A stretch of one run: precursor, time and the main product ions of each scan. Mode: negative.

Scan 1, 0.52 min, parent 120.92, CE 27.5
+++ over 30%: 120.92 | + up to 10%: 76.92 93.00

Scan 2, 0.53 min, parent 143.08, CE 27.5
+++ over 30%: 143.07 | + up to 10%: 59.05 70.89 99.11 113.10 114.04 124.89

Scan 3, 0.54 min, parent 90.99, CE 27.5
+++ over 30%: 91.03 | + up to 10%: 59.08 70.96 88.97

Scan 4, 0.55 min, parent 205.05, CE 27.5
+++ over 30%: 124.98 186.94 | + up to 10%: 161.07

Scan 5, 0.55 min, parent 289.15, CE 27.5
+++ over 30%: 271.00

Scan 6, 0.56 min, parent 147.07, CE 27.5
+++ over 30%: 129.01 | + up to 10%: 146.93

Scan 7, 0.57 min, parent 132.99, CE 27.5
+++ over 30%: 132.99 | ++ 10 to 30%: 114.91

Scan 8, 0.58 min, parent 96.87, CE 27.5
+++ over 30%: 96.98 | + up to 10%: 79.04

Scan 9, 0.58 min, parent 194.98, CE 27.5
+++ over 30%: 176.94 | + up to 10%: 96.91

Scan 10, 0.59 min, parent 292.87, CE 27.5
+++ over 30%: 194.96

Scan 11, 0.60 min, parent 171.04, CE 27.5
+++ over 30%: 78.86

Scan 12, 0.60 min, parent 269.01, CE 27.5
+++ over 30%: 170.89 | + up to 10%: 250.92

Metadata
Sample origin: Rattus norvegicus
Mass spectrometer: Thermo Q Exactive Orbitrap
Preparation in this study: Brain hemisphere flash frozen in liquid nitrogen; reversed phase ACE Excel 2 C18-PFP column (100 x 2.1 mm, 2 um); Thermo Q Exactive Orbitrap, positive and negative modes.
Method: negative mode, reversed phase C18-PFP
Material: brain tissue
Sample: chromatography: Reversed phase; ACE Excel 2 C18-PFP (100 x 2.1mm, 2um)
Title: Cocaine administration and withdrawal
